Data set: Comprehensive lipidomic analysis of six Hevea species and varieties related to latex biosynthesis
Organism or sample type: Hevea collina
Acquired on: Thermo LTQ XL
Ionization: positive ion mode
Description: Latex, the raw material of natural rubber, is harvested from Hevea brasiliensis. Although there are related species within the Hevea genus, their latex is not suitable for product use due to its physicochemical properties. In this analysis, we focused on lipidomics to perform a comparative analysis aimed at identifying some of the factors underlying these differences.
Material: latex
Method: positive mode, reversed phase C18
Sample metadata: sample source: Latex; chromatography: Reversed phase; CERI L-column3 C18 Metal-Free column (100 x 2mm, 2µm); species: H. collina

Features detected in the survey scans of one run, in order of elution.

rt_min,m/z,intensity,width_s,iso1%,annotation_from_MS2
13.83,371.1,1.2e4,18,-,
13.97,546.5,9.7e3,24,47,
14.20,715.2,1.5e4,112,-,
14.37,1006.7,1.7e4,15,85,
14.37,1034.7,1.3e4,13,70,
14.44,640.5,2.4e4,15,43,
14.44,397.4,1.2e4,13,37,
14.44,618.5,1.1e4,14,38,
14.80,962.7,8.7e4,17,69,
14.80,934.6,7.5e4,17,62,
14.86,955.6,2.1e4,17,64,
14.86,599.4,1.1e4,15,-,
14.86,939.6,1.0e4,15,-,
14.93,568.5,1.7e4,14,38,
14.93,371.1,1.3e4,47,17,
15.07,716.2,8.7e3,87,-,
15.29,327.3,6.4e4,18,22,
15.29,493.3,1.9e4,16,29,
15.29,219.2,7.9e3,25,-,
15.36,829.6,1.5e4,16,58,
15.66,653.4,3.3e4,13,51,
15.74,610.6,1.4e4,15,39,
15.86,679.5,2.9e4,14,47,
15.86,724.5,7.8e3,12,-,
16.02,1254.8,8.4e3,14,121,
16.07,1226.8,1.5e4,12,78,
16.07,371.1,1.1e4,24,34,
16.25,715.2,1.4e4,86,-,C32H35BrF3N8O3+
16.41,1154.7,8.7e3,12,67,
16.53,1138.8,1.7e4,14,76,
16.53,1166.8,1.2e4,16,83,
16.72,355.3,7.1e4,14,18,
16.72,327.3,3.7e4,18,17,
16.72,521.4,3.1e4,14,27,
16.79,1208.8,1.0e4,10,75,
16.79,1236.8,8.3e3,10,-,
16.84,599.5,8.7e3,31,-,
16.94,638.6,4.6e4,15,44,
17.02,681.5,2.4e4,15,41,
17.02,668.6,1.4e4,17,57,
17.02,1226.8,7.7e3,21,99,
17.09,497.4,2.2e4,15,-,
17.09,427.3,1.4e4,15,-,
17.09,609.3,1.2e4,20,40,
17.09,371.1,1.2e4,104,-,
17.30,1210.8,1.7e5,18,82,
17.30,1238.8,1.0e5,18,78,
17.30,1231.7,2.5e4,15,73,
17.30,1215.8,1.8e4,18,67,
17.76,764.6,2.0e4,17,36,
17.76,601.5,1.5e4,29,39,
17.76,724.6,1.0e4,19,42,
17.93,586.4,3.5e4,14,41,
18.03,355.3,2.3e4,8,28,
18.06,383.3,1.5e4,13,27,
18.06,549.4,1.0e4,15,37,
18.13,666.6,3.0e4,15,48,
18.20,607.4,7.6e3,8,-,
18.24,696.6,8.2e3,10,-,
18.27,704.5,8.6e3,12,52,
18.46,1192.8,2.2e4,16,104,
18.46,1220.8,2.0e4,16,75,
18.53,673.5,2.6e5,17,-,
18.60,1194.8,6.3e5,12,5,C73H108O12 [M+NH4]+
18.60,695.5,2.5e5,20,42,
18.60,711.5,1.1e5,20,41,
18.60,718.6,9.4e4,20,43,
18.60,365.3,8.4e4,20,19,
18.67,1194.8,1.2e6,16,2,C73H108O12 [M+NH4]+
18.67,1222.8,5.7e5,16,-,
18.67,674.5,2.3e5,20,24,
18.67,1224.9,2.1e5,20,31,
18.67,1215.7,1.5e5,16,77,
18.67,291.2,1.3e5,16,23,
18.67,1197.8,1.2e5,20,24,
18.67,1199.8,6.0e4,16,83,
18.67,1208.8,2.1e4,12,60,
18.94,687.5,2.4e5,12,47,
18.94,305.2,2.2e4,12,24,
18.94,603.5,1.1e4,37,37,
19.00,709.5,7.9e4,21,45,
19.00,725.5,3.7e4,21,46,
19.00,732.6,1.6e4,16,59,
19.00,379.3,1.1e4,28,-,
19.07,305.2,2.1e4,35,24,
19.07,427.2,9.6e3,29,-,
19.14,645.5,1.8e4,16,49,
19.14,427.2,1.7e4,21,-,
19.14,667.5,1.3e4,29,66,
19.21,355.1,1.3e4,21,-,
19.35,701.5,1.0e5,18,-,
19.35,723.5,2.5e4,18,51,
19.35,739.5,1.3e4,18,45,
19.35,703.5,1.1e4,38,-,
19.52,468.8,7.5e4,26,-,
19.52,659.5,8.3e3,14,-,
19.59,663.4,1.4e5,14,47,
19.59,708.5,5.7e4,14,-,
19.71,663.5,3.6e4,15,54,
19.71,663.5,2.7e4,15,46,
